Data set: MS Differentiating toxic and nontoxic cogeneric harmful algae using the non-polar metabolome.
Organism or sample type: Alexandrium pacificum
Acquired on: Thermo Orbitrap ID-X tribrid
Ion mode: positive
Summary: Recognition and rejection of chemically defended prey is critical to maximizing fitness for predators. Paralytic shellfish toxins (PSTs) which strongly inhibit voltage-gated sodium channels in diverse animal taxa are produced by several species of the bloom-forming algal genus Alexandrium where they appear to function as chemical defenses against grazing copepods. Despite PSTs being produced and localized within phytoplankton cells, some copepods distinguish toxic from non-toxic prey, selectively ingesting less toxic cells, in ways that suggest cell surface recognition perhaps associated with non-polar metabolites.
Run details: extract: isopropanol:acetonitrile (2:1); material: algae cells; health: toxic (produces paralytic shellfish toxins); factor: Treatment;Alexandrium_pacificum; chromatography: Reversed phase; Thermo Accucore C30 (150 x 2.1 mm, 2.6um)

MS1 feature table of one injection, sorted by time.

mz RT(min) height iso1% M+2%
675.534 4.05 2.6e6 39 15
658.508 4.05 2.4e6 46 -
628.551 4.05 1.4e6 49 -
744.562 4.05 1.4e6 61 -
656.525 4.05 1.2e6 - -
590.478 4.05 7.0e5 50 -
631.491 4.06 1.7e6 - -
852.635 4.06 9.9e5 61 -
640.494 4.07 1.3e6 49 -
760.557 4.07 1.0e6 58 -
697.617 4.07 6.1e5 - -
817.511 4.08 2.2e6 47 16
752.604 4.09 1.4e6 45 -
1641.130 4.09 1.1e6 117 53
1194.818 4.09 1.1e6 70 38
840.587 4.09 1.0e6 52 -
1624.104 4.09 8.3e5 76 34
1607.076 4.09 7.8e5 96 79
882.634 4.09 6.2e5 - -
604.494 4.10 2.4e6 38 8
760.609 4.10 1.5e6 64 -
815.554 4.10 1.1e6 27 -
1111.938 4.10 6.8e5 82 -
702.567 4.10 6.7e5 - -
701.551 4.10 6.2e5 - -
674.536 4.11 3.4e6 46 -
696.614 4.11 1.5e6 - -
591.498 4.11 1.5e6 54 -
924.692 4.11 9.8e5 67 -
532.436 4.11 8.7e5 33 -
375.253 4.11 8.5e5 21 -
287.201 4.11 7.2e5 24 -
804.616 4.11 6.9e5 - -
892.578 4.11 6.8e5 58 -
1499.047 4.12 2.9e6 69 42
669.488 4.12 1.8e6 41 -
648.520 4.12 1.4e6 56 -
697.618 4.12 1.2e6 15 -
679.671 4.12 1.0e6 46 -
710.629 4.12 9.5e5 - -
173.448 4.12 7.5e5 - -
834.667 4.12 6.6e5 41 -
538.567 4.12 6.2e5 - -
687.499 4.13 4.1e6 50 14
609.509 4.13 3.6e6 45 7
359.258 4.13 1.6e6 26 -
451.462 4.13 1.4e6 29 -
385.274 4.13 1.3e6 32 -
371.316 4.13 1.2e6 28 -
778.560 4.13 6.0e5 48 -
731.536 4.14 1.9e6 50 -
1395.971 4.14 1.5e6 94 61
706.504 4.14 1.1e6 46 -
725.454 4.14 1.1e6 - -
635.524 4.14 6.6e5 36 -
748.532 4.14 6.3e5 - -
794.578 4.14 3.2e6 - -
570.488 4.14 8.9e5 47 -
588.499 4.15 2.2e6 30 -
752.544 4.15 1.6e6 43 12
780.562 4.15 1.4e6 43 -
708.556 4.15 1.4e6 50 -
652.551 4.15 1.3e6 40 -
692.525 4.15 8.6e5 38 -
716.525 4.15 7.8e5 72 -
778.547 4.16 1.0e6 58 -
613.483 4.16 8.9e5 49 -
672.520 4.17 1.2e6 39 -
367.336 4.17 8.7e5 - -
659.544 4.17 6.6e5 28 -
616.494 4.18 6.0e5 48 -
700.551 4.19 9.7e5 - -
800.529 4.19 8.0e5 62 -
930.645 4.20 2.1e6 63 20
512.551 4.20 1.6e6 33 -
1000.724 4.20 1.6e6 68 29
958.677 4.20 1.4e6 68 19
764.625 4.20 1.1e6 42 -
628.494 4.21 3.3e6 44 -
602.478 4.21 2.2e6 43 -
426.450 4.21 1.2e6 15 -
526.567 4.21 1.1e6 29 -
1014.739 4.21 1.1e6 65 31
560.467 4.21 7.3e5 - -
653.475 4.21 7.1e5 - -
780.596 4.22 7.9e5 42 -
635.465 4.24 2.6e6 48 7
576.499 4.24 2.5e6 37 -
636.520 4.24 1.5e6 47 9
764.544 4.24 1.1e6 - -
766.583 4.24 8.7e5 - -
658.541 4.25 1.3e6 - -
558.488 4.25 9.0e5 34 -
734.641 4.26 6.9e5 45 -
790.640 4.26 6.5e5 66 -
714.588 4.26 2.0e6 41 14
638.608 4.26 8.8e5 - -
609.449 4.27 3.3e6 42 8
335.258 4.27 2.8e6 26 -
645.488 4.27 2.6e6 38 14
